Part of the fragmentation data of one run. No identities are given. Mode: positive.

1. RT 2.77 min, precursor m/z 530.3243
> 70.067=8
> 71.074=2
> 119.074=2
> 120.084=8
> 127.088=14
> 127.158=2
> 155.084=15
> 173.092=2
> 183.148=6
> 186.094=2
> 199.113=2
> 217.134=15
> 218.137=4
> 229.156=100
> 230.159=8
> 245.129=4
> 252.128=3
> 255.129=3
> 274.153=4
> 284.144=8
> 285.091=2
> 286.180=9
> 287.190=2
> 302.151=4
> 303.158=2
> 328.157=2
> 351.190=2
> 365.219=5
> 371.215=5
> 376.223=4
> 383.230=14
> 384.238=4
> 394.210=2
> 395.202=3
> 401.206=2
> 443.236=3

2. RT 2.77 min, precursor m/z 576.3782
> 110.073=8
> 118.088=5
> 126.095=4
> 138.068=9
> 140.143=4
> 149.079=7
> 157.130=5
> 162.115=5
> 175.064=5
> 178.137=42
> 183.151=27
> 184.155=8
> 186.138=5
> 206.134=14
> 210.080=4
> 211.146=56
> 212.159=8
> 223.159=100
> 224.156=6
> 229.160=8
> 245.133=4
> 251.154=99
> 252.157=12
> 253.165=4
> 295.133=5
> 324.228=6
> 326.105=5
> 326.213=20
> 327.211=10
> 327.695=4
> 348.193=5
> 363.661=5
> 392.228=5
> 433.293=10
> 461.291=7
> 463.220=5

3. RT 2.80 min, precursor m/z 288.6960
> 70.067=14
> 71.069=11
> 83.061=5
> 95.064=9
> 98.063=5
> 110.073=100
> 111.074=9
> 116.070=28
> 117.079=5
> 136.091=11
> 138.135=7
> 145.052=5
> 147.093=3
> 149.110=6
> 150.061=3
> 160.100=5
> 161.113=5
> 175.115=4
> 178.135=76
> 179.127=4
> 183.150=6
> 193.133=6
> 194.126=5
> 199.122=4
> 202.111=4
> 205.148=4
> 206.138=7
> 211.079=4
> 223.156=92
> 233.139=4
> 234.123=4
> 248.086=6
> 251.151=15
> 252.158=9
> 270.181=9
> 284.188=4

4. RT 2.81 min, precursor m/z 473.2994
> 70.067=23
> 120.085=9
> 126.130=4
> 170.076=7
> 171.073=5
> 182.125=5
> 199.122=6
> 215.080=13
> 217.133=48
> 218.138=4
> 225.064=5
> 229.155=100
> 230.160=16
> 244.126=4
> 245.126=12
> 246.078=6
> 247.053=50
> 248.052=12
> 250.178=4
> 251.114=5
> 258.114=4
> 263.156=4
> 264.149=4
> 300.136=4
> 304.180=8
> 317.087=5
> 326.209=4
> 340.193=5
> 342.124=6
> 377.229=4

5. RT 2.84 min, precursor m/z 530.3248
> 70.065=6
> 120.084=8
> 127.088=17
> 136.076=1
> 155.083=34
> 156.087=3
> 183.151=3
> 199.815=1
> 211.146=1
> 217.136=12
> 229.157=100
> 230.158=8
> 231.169=2
> 240.179=2
> 245.131=5
> 256.145=1
> 274.154=3
> 284.145=12
> 285.146=1
> 286.178=6
> 287.180=2
> 302.152=5
> 303.154=1
> 376.234=1
> 377.220=1
> 383.230=10
> 384.240=2
> 393.216=3
> 397.220=1
> 399.199=2
> 399.662=1

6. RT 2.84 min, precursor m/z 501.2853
> 70.068=22
> 73.967=8
> 87.058=10
> 107.049=7
> 120.083=17
> 127.084=10
> 136.076=20
> 155.081=33
> 183.094=17
> 183.154=32
> 184.078=11
> 188.092=8
> 204.142=9
> 213.091=33
> 217.134=16
> 218.140=9
> 224.141=7
> 229.097=29
> 230.116=100
> 231.125=8
> 233.132=31
> 240.170=21
> 245.132=34
> 252.137=21
> 253.138=10
> 261.126=32
> 290.158=8
> 301.188=12
> 302.154=8
> 329.185=11
> 337.222=46
> 338.227=15
> 365.228=8
> 399.207=8
> 408.194=8
> 476.251=11

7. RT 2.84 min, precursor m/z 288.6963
> 70.067=16
> 86.097=12
> 93.045=11
> 95.061=22
> 98.062=8
> 108.060=6
> 110.074=100
> 111.074=9
> 116.072=10
> 117.086=4
> 119.060=4
> 134.098=6
> 135.081=4
> 136.090=4
> 138.128=4
> 164.084=4
> 178.136=65
> 179.205=7
> 188.135=6
> 190.124=8
> 192.125=6
> 202.116=8
> 205.148=6
> 206.132=18
> 209.074=5
> 211.153=5
> 216.118=8
> 223.158=83
> 224.158=18
> 229.233=4
> 233.144=7
> 245.143=4
> 251.152=17
> 252.158=10

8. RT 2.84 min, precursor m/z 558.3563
> 98.060=4
> 120.083=3
> 126.056=3
> 166.096=3
> 171.155=10
> 195.115=9
> 196.121=2
> 199.149=8
> 213.102=3
> 220.886=3
> 229.154=6
> 233.124=3
> 245.119=3
> 246.082=3
> 247.159=2
> 247.253=4
> 256.161=2
> 261.154=2
> 263.141=100
> 264.144=17
> 265.155=2
> 279.970=3
> 326.220=3
> 360.194=98
> 360.376=2
> 361.197=15
> 362.197=4
> 363.199=4
> 422.259=2
> 425.251=2
> 447.188=3
> 457.122=2
> 470.168=2
> 475.732=3
> 491.218=3
> 525.882=3

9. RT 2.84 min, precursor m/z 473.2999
> 70.068=4
> 116.068=3
> 120.084=9
> 157.874=3
> 183.180=5
> 185.157=4
> 195.122=3
> 211.153=5
> 215.136=4
> 217.139=24
> 218.147=10
> 222.185=4
> 226.146=10
> 229.155=100
> 230.150=9
> 231.157=5
> 233.226=3
> 241.890=3
> 245.133=10
> 246.074=4
> 247.047=36
> 250.118=3
> 251.127=5
> 252.117=6
> 255.112=4
> 258.155=3
> 326.232=4
> 336.160=3
> 360.193=3
> 370.303=7
> 376.227=5

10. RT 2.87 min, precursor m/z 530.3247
> 70.067=4
> 120.083=4
> 127.089=20
> 128.093=1
> 155.083=28
> 156.087=3
> 183.147=4
> 217.134=3
> 229.156=100
> 230.161=9
> 231.156=1
> 245.128=2
> 256.150=2
> 274.154=3
> 284.140=7
> 285.137=1
> 302.152=4
> 303.149=1
> 371.212=1
> 376.223=3
> 383.230=1
> 399.203=2

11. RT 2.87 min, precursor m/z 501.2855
> 70.066=11
> 120.082=17
> 127.094=8
> 136.075=13
> 155.083=37
> 183.148=40
> 184.080=5
> 185.091=5
> 204.140=11
> 211.150=6
> 213.090=39
> 214.092=6
> 217.137=17
> 224.135=7
> 230.115=100
> 231.115=13
> 233.126=32
> 240.175=25
> 245.134=22
> 252.137=12
> 252.218=5
> 261.125=26
> 268.163=5
> 269.166=7
> 284.130=5
> 329.178=6
> 337.223=42
> 338.223=16
> 365.222=8
> 371.210=8
> 374.206=6
> 387.210=10
> 399.200=6
> 408.188=15
> 415.202=6
> 476.256=5

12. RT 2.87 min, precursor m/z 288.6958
> 68.050=7
> 70.067=12
> 81.046=9
> 83.055=8
> 86.098=6
> 93.045=19
> 95.066=7
> 110.074=100
> 111.072=14
> 116.075=12
> 123.057=7
> 127.113=7
> 138.060=8
> 155.091=7
> 159.069=7
> 162.106=6
> 176.111=8
> 178.136=58
> 179.135=6
> 181.140=6
> 183.072=9
> 184.117=7
> 186.086=6
> 204.091=6
> 206.132=11
> 221.154=9
> 223.160=56
> 224.166=25
> 233.138=6
> 234.132=8
> 242.079=7
> 251.154=38
> 262.133=6
> 270.181=5
> 285.188=6
> 286.189=6

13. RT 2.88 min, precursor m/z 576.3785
> 110.074=17
> 116.061=6
> 121.043=6
> 176.069=5
> 178.133=21
> 183.150=68
> 184.152=23
> 206.135=8
> 211.145=81
> 212.150=5
> 214.967=6
> 222.126=6
> 223.155=91
> 224.161=18
> 226.155=6
> 229.151=22
> 230.158=7
> 233.138=5
> 239.129=7
> 245.133=6
> 251.152=100
> 252.156=22
> 253.171=5
> 254.150=5
> 261.123=5
> 279.106=5
> 326.209=36
> 343.197=8
> 349.174=6
> 362.155=6
> 428.292=7
> 440.300=7
> 461.280=16
> 462.287=6
> 493.042=5
> 574.275=10

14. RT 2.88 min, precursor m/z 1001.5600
> 120.070=10
> 136.074=29
> 155.083=14
> 183.150=28
> 211.153=14
> 217.129=12
> 224.137=11
> 230.115=64
> 231.122=12
> 233.132=30
> 240.171=21
> 245.127=16
> 246.132=10
> 252.130=23
> 261.130=23
> 284.144=11
> 290.146=11
> 337.228=97
> 338.230=14
> 362.192=10
> 365.219=60
> 366.219=18
> 400.197=10
> 408.191=14
> 409.199=15
> 437.216=11
> 484.291=16
> 505.233=23
> 512.290=15
> 549.304=10
> 594.327=100
> 595.335=19
> 744.401=13
> 745.420=10
> 772.400=10
> 773.408=17

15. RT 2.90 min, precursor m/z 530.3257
> 70.067=4
> 120.084=4
> 127.089=19
> 155.083=29
> 156.086=3
> 183.150=3
> 217.139=2
> 229.157=100
> 230.160=15
> 245.130=2
> 256.146=2
> 274.160=3
> 284.141=6
> 285.140=1
> 302.155=4
> 303.156=1
> 376.230=2

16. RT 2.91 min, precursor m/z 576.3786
> 70.068=6
> 86.095=9
> 110.072=32
> 138.066=11
> 178.135=20
> 183.150=27
> 184.155=5
> 206.128=5
> 211.146=92
> 212.151=8
> 223.157=75
> 224.159=20
> 229.155=21
> 233.130=6
> 244.171=5
> 251.150=100
> 252.159=18
> 254.145=6
> 270.118=5
> 290.095=6
> 324.225=6
> 326.208=38
> 327.207=10
> 346.191=6
> 383.226=5
> 401.282=5
> 414.126=5
> 435.219=5
> 439.286=7
> 440.300=5
> 443.274=5
> 461.286=14
> 462.287=7
> 479.311=7
> 508.732=6
> 511.352=7

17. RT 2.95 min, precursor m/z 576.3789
> 110.073=32
> 116.071=11
> 122.069=5
> 130.047=6
> 138.061=8
> 147.078=6
> 148.069=7
> 166.058=5
> 178.132=13
> 183.152=58
> 185.157=7
> 206.133=8
> 208.954=5
> 211.146=100
> 212.148=12
> 213.155=7
> 223.159=57
> 224.154=8
> 226.167=5
> 229.158=8
> 244.156=5
> 251.152=70
> 252.149=9
> 282.118=6
> 311.932=7
> 315.115=5
> 326.216=26
> 327.224=8
> 337.213=6
> 338.080=7
> 343.044=6
> 356.092=6
> 384.156=7
> 420.362=6
> 439.290=10
> 461.277=5

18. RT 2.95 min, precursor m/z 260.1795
> 86.097=25
> 102.018=28
> 130.069=24
> 143.101=27
> 146.059=30
> 158.074=18
> 159.070=33
> 172.083=23
> 174.053=25
> 175.065=100
> 176.069=34
> 186.051=21
> 186.120=18
> 188.069=22
> 189.071=28
> 208.964=32
> 210.061=30
> 213.075=21
> 214.118=32
> 216.128=21
> 240.149=17
> 243.131=22
> 258.155=19

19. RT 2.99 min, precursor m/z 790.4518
> 109.030=4
> 120.084=5
> 136.076=25
> 155.082=10
> 156.077=5
> 217.132=7
> 229.156=46
> 230.159=14
> 233.133=11
> 245.125=6
> 251.147=5
> 252.136=14
> 261.123=27
> 286.177=32
> 287.175=8
> 302.149=12
> 303.158=5
> 318.132=4
> 325.012=4
> 326.183=5
> 337.227=5
> 360.169=8
> 365.222=5
> 383.230=100
> 384.229=33
> 385.243=5
> 390.163=6
> 408.186=10
> 409.199=9
> 420.180=5
> 505.252=7
> 523.226=5
> 530.293=13
> 531.306=7
> 562.263=7
> 627.352=9

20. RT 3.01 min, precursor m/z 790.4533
> 110.077=4
> 126.059=3
> 136.077=13
> 143.093=3
> 155.080=5
> 183.141=3
> 217.137=4
> 229.158=34
> 230.157=7
> 233.132=23
> 245.129=8
> 252.134=4
> 261.122=24
> 262.129=5
> 268.174=5
> 270.142=4
> 271.167=3
> 286.178=24
> 287.180=7
> 310.224=3
> 337.216=9
> 383.231=100
> 384.233=19
> 385.231=4
> 390.180=4
> 393.209=3
> 399.202=5
> 408.190=9
> 409.240=3
> 477.249=5
> 505.240=6
> 506.240=3
> 530.293=20
> 531.304=5
> 627.354=6
> 773.409=4

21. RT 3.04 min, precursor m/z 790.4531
> 120.082=11
> 136.077=18
> 155.086=16
> 217.134=17
> 229.155=82
> 230.158=12
> 233.124=19
> 235.128=6
> 240.171=12
> 245.128=11
> 252.133=15
> 261.126=45
> 270.147=12
> 274.156=5
> 286.182=47
> 287.175=11
> 295.198=5
> 302.144=7
> 337.229=5
> 362.185=6
> 363.181=5
> 365.217=5
> 383.231=100
> 384.230=24
> 399.204=7
> 408.190=12
> 409.199=10
> 417.200=8
> 505.252=10
> 530.295=18
> 531.295=10
> 532.293=5
> 562.260=7
> 599.770=5
> 627.341=12
> 776.128=5

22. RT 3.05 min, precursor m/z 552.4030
> 70.068=7
> 155.084=5
> 183.152=33
> 184.152=10
> 188.135=8
> 211.144=61
> 212.145=6
> 213.093=6
> 217.141=7
> 221.094=11
> 227.134=5
> 229.059=8
> 229.157=100
> 230.157=10
> 243.072=7
> 244.126=8
> 245.143=5
> 252.148=6
> 281.219=5
> 313.149=6
> 316.928=6
> 320.122=8
> 322.169=5
> 324.219=8
> 325.277=7
> 335.215=8
> 341.664=6
> 342.242=8
> 356.032=6
> 415.242=8
> 416.230=6
> 423.278=7
> 439.294=10
> 447.687=8
> 488.298=7

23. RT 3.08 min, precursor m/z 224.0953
> 128.050=2
> 130.043=1
> 152.053=14
> 153.049=7
> 154.063=1
> 169.080=2
> 170.058=4
> 171.059=3
> 179.062=100
> 180.062=14
> 181.075=9
> 182.082=4
> 195.080=1
> 196.088=2
> 197.072=7
> 198.074=1
> 206.069=1
> 207.057=35
> 208.061=7

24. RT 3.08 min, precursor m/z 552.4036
> 87.100=3
> 116.068=4
> 136.068=3
> 183.149=16
> 184.150=4
> 185.156=4
> 188.082=3
> 211.147=30
> 212.148=5
> 221.132=4
> 227.105=2
> 229.157=100
> 230.158=9
> 231.797=3
> 239.152=3
> 244.126=3
> 246.062=5
> 255.118=4
> 306.216=3
> 307.216=2
> 312.180=6
> 324.231=12
> 325.115=4
> 326.174=3
> 329.139=3
> 330.111=4
> 331.699=4
> 341.180=3
> 342.246=5
> 422.272=3
> 435.259=4
> 438.109=3
> 477.680=2

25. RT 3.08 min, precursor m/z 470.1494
> 171.056=4
> 202.110=5
> 203.108=3
> 206.065=3
> 207.079=3
> 229.155=3
> 234.073=4
> 246.066=100
> 247.056=40
> 248.066=13
> 253.171=3
> 259.046=4
> 262.030=3
> 266.183=4
> 281.016=4
> 300.003=3
> 367.170=3
> 388.829=9
> 400.656=3
> 465.115=5

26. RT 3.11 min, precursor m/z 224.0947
> 75.023=1
> 115.053=1
> 120.049=1
> 126.044=1
> 127.055=1
> 128.052=2
> 147.062=1
> 152.052=10
> 153.045=5
> 170.063=5
> 171.056=12
> 172.074=1
> 178.063=1
> 179.061=100
> 180.066=16
> 181.079=7
> 196.085=2
> 197.076=7
> 198.071=2
> 207.056=35
> 208.056=4
> 208.889=1
> 215.004=1

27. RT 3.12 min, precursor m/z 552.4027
> 70.068=6
> 86.103=5
> 98.072=5
> 136.075=6
> 183.148=29
> 185.078=5
> 209.055=5
> 210.033=3
> 211.142=44
> 214.080=5
> 227.114=5
> 229.154=100
> 230.159=15
> 244.145=4
> 252.157=5
> 269.019=6
> 284.155=7
> 306.222=3
> 324.229=19
> 325.076=3
> 326.208=5
> 337.224=7
> 421.295=6
> 426.789=7
> 439.200=6

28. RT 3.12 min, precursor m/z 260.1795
> 120.049=11
> 129.075=6
> 134.061=14
> 146.071=19
> 147.070=26
> 154.156=10
> 155.997=7
> 159.072=21
> 162.057=8
> 168.068=12
> 172.074=11
> 175.065=100
> 177.085=7
> 184.074=10
> 185.130=8
> 186.094=19
> 187.109=10
> 188.064=14
> 189.080=7
> 198.094=11
> 205.084=9
> 244.185=8
> 258.152=18

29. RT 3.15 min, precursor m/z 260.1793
> 115.053=16
> 130.061=12
> 131.074=13
> 144.048=12
> 146.056=15
> 158.072=11
> 159.072=25
> 160.068=9
> 162.062=13
> 171.072=11
> 172.077=18
> 173.087=12
> 174.053=11
> 175.063=100
> 176.067=24
> 183.072=8
> 185.078=12
> 186.059=17
> 187.064=7
> 188.071=14
> 189.071=9
> 206.053=10
> 242.150=15
> 258.162=15

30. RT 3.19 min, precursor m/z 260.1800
> 108.053=12
> 146.063=14
> 147.066=26
> 159.070=100
> 160.072=11
> 162.058=10
> 170.057=18
> 171.039=15
> 172.074=12
> 173.084=19
> 174.057=21
> 175.063=77
> 176.065=16
> 178.096=18
> 180.083=18
> 184.077=14
> 185.078=10
> 186.048=19
> 187.052=15
> 188.069=46
> 203.062=11
> 211.051=10
> 212.034=17
> 212.201=10
> 240.139=11
> 242.153=29
> 243.141=15
> 258.160=14

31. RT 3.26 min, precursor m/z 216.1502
> 73.033=5
> 104.063=5
> 120.049=5
> 130.069=5
> 158.062=5
> 159.069=100
> 160.076=8
> 172.077=18
> 173.079=3
> 175.063=5
> 179.058=6
> 180.032=4

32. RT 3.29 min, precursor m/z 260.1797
> 133.051=7
> 143.060=8
> 146.053=6
> 147.070=16
> 158.050=9
> 159.069=25
> 160.084=6
> 162.049=9
> 172.075=13
> 174.082=7
> 175.062=100
> 176.068=7
> 186.092=11
> 187.104=7
> 188.075=41
> 189.076=7
> 198.089=10
> 201.124=11
> 203.090=7
> 212.080=8
> 213.102=7
> 215.126=6
> 228.153=9
> 234.044=6
> 258.184=19

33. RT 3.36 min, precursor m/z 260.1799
> 133.051=10
> 146.062=8
> 147.069=15
> 159.070=50
> 160.072=6
> 162.057=7
> 172.078=7
> 175.065=100
> 176.068=23
> 183.098=5
> 186.090=26
> 188.069=16
> 188.160=5
> 190.080=5
> 192.062=7
> 214.061=7
> 214.127=4
> 242.138=5
> 258.177=6

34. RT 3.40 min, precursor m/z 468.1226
> 125.073=2
> 149.047=2
> 158.082=2
> 179.067=3
> 183.115=2
> 207.055=13
> 225.071=2
> 237.037=3
> 238.029=2
> 239.181=3
> 241.186=2
> 242.177=2
> 244.036=4
> 244.170=2
> 247.049=100
> 248.061=5
> 253.048=11
> 254.887=2
> 255.040=2
> 262.053=4
> 265.055=4
> 273.060=4
> 277.042=2
> 281.015=3
> 291.062=2
> 295.241=2
> 306.697=3
> 307.210=2
> 310.930=2
> 319.232=2
> 320.260=2
> 337.252=2
> 338.255=2
> 365.766=3
> 412.285=2
> 413.282=2

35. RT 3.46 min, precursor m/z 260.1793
> 92.033=5
> 116.061=3
> 118.061=4
> 130.069=5
> 146.060=27
> 147.069=9
> 148.077=5
> 159.068=18
> 160.065=5
> 161.069=3
> 162.057=21
> 172.074=17
> 173.088=7
> 174.104=4
> 175.063=100
> 176.069=14
> 179.146=2
> 183.064=5
> 186.092=17
> 188.074=16
> 189.076=3
> 198.098=4
> 200.068=3
> 201.070=4
> 214.121=7
> 228.125=4
> 243.012=3
> 258.151=7

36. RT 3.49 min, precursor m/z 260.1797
> 81.069=4
> 130.069=5
> 132.083=6
> 133.066=6
> 144.048=3
> 146.063=11
> 147.071=17
> 148.072=9
> 158.059=10
> 159.067=28
> 160.068=5
> 162.056=15
> 171.139=4
> 172.083=12
> 173.084=4
> 174.060=4
> 174.882=2
> 175.065=100
> 176.067=22
> 177.043=4
> 184.078=6
> 185.087=4
> 186.086=20
> 187.094=16
> 188.073=14
> 189.080=5
> 200.104=7
> 201.070=4
> 202.087=8
> 215.126=4
> 219.080=4
> 258.154=13

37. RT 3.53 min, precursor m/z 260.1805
> 93.063=4
> 105.047=5
> 116.050=5
> 130.069=4
> 144.052=4
> 146.062=12
> 147.068=24
> 148.076=3
> 158.060=8
> 159.070=45
> 160.070=8
> 164.060=3
> 172.076=15
> 173.085=3
> 175.064=100
> 176.071=12
> 177.068=3
> 184.070=5
> 186.057=12
> 187.087=3
> 188.071=19
> 189.115=4
> 191.013=4
> 198.089=5
> 200.115=3
> 202.092=5
> 204.172=3
> 211.097=3
> 216.015=3
> 242.142=4
> 258.149=7

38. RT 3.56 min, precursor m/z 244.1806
> 130.069=6
> 142.066=6
> 145.051=7
> 158.058=7
> 159.071=100
> 160.078=9
> 172.082=27
> 174.087=10
> 175.070=9
> 178.045=5
> 184.078=6
> 185.074=10
> 186.054=13
> 188.073=5
> 199.095=6
> 242.160=7

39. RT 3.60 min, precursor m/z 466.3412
> 76.040=9
> 105.073=9
> 112.078=24
> 121.106=13
> 157.103=19
> 158.082=26
> 171.116=38
> 173.100=9
> 183.122=12
> 185.132=16
> 187.152=9
> 198.116=18
> 199.147=15
> 201.170=16
> 203.144=13
> 209.136=36
> 211.147=12
> 213.165=44
> 215.159=10
> 223.145=27
> 225.166=13
> 227.172=34
> 241.192=9
> 243.170=17
> 256.171=13
> 277.206=13
> 295.234=24
> 305.191=9
> 309.249=16
> 319.241=36
> 320.246=16
> 337.251=100
> 338.258=31
> 412.286=91
> 413.291=18
> 414.282=12

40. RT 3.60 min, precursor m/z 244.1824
> 89.037=8
> 92.064=7
> 105.047=9
> 131.066=8
> 145.059=6
> 146.053=13
> 158.058=11
> 159.070=100
> 160.070=12
> 162.052=11
> 168.081=14
> 172.075=44
> 173.079=21
> 174.058=8
> 175.063=13
> 184.076=26
> 185.083=21
> 186.085=14
> 188.064=16
> 199.086=7
> 200.103=8
> 242.152=31

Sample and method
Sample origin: Pseudomonas aeruginosa
Mass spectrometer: microTOF LC
Study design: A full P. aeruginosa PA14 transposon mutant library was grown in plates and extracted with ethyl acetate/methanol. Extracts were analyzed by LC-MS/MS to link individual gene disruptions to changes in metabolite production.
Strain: PA14
Extract: ethyl acetate/methanol
Genotype: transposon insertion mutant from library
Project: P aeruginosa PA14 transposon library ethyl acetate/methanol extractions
